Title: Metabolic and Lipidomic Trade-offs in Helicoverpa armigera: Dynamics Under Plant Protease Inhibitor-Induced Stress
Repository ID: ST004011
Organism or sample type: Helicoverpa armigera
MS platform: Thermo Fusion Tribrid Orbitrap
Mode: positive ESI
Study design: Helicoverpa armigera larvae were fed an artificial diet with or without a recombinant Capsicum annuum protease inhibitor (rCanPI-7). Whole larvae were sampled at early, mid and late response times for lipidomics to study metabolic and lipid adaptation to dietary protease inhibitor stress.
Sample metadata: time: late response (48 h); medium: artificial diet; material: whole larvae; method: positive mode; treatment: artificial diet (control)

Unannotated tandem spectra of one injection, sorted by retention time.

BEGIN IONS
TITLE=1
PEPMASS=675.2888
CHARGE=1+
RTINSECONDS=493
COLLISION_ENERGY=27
232.9061 74
184.0720 18
164.9194 100
142.9376 23
END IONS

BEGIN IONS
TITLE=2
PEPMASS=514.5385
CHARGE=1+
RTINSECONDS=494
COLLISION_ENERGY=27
514.5355 54
285.2961 100
284.2927 71
257.2650 79
256.2616 82
END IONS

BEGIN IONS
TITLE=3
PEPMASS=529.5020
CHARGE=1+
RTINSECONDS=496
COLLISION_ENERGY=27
529.4982 100
467.4621 2
301.2909 5
300.2874 4
284.2646 6
283.2609 4
273.2599 5
272.2562 6
256.2332 4
255.2300 4
201.2028 1
200.1995 1
END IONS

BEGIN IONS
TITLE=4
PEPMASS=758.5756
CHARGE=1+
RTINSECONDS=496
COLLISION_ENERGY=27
297.2404 4
279.2298 47
261.2199 5
184.0720 100
81.0694 4
END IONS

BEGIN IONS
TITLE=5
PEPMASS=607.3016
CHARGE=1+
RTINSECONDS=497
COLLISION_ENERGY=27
164.9193 100
142.9376 15
END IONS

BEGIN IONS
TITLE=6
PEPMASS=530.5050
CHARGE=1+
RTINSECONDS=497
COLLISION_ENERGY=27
530.5014 100
352.4051 2
302.2921 3
301.2906 4
291.2231 2
285.2672 3
284.2642 4
283.2606 3
274.2625 2
273.2592 5
272.2567 3
256.2337 2
255.2298 2
237.2254 2
222.0003 2
188.8590 2
148.8647 1
148.8559 2
148.8451 5
148.8333 2
119.8651 2
84.9187 1
END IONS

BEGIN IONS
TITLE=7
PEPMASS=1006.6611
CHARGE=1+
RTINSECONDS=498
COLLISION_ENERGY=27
747.3674 24
731.4111 25
711.4441 18
691.3069 60
675.3490 22
653.2550 48
635.2432 100
599.3179 41
581.3074 37
563.2244 34
543.2551 53
527.2972 38
525.2449 52
487.1921 95
471.2349 51
469.1816 66
415.1716 86
406.0342 15
406.0035 15
377.1942 62
321.1305 69
219.1726 19
END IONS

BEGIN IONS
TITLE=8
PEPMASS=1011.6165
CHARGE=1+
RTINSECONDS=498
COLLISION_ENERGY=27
1011.6107 100
754.2816 6
709.6157 6
481.6867 6
408.9772 7
408.9483 8
344.2757 6
264.0973 5
89.9893 5
87.0834 5
82.9690 4
79.0119 5
END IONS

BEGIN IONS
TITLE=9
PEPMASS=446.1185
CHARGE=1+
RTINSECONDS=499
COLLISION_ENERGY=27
405.8748 3
360.0261 100
359.0260 39
343.9953 10
342.0149 21
341.0153 6
325.9843 6
226.0411 6
225.0414 4
168.0537 6
167.0547 19
150.0430 4
149.0441 18
133.0851 4
92.0561 6
91.0569 24
89.0591 4
END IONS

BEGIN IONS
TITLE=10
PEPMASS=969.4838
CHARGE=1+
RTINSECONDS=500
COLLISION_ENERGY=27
969.4772 21
721.7679 14
680.0750 13
633.2153 86
615.2016 40
544.9103 14
515.1644 18
461.2018 26
337.2717 100
296.9495 32
286.1733 13
278.9381 83
198.9726 23
165.9248 14
160.9031 15
153.0567 13
106.8658 13
85.8666 13
END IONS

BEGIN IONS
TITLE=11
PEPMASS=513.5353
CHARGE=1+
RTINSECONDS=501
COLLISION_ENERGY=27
513.5321 32
312.3239 9
284.2927 100
256.2617 99
228.2305 8
END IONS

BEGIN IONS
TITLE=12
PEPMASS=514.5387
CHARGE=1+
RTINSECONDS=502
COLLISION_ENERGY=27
514.5352 62
313.3270 11
312.3234 3
285.2961 100
284.2927 82
257.2651 80
256.2617 85
229.2336 6
228.2307 8
END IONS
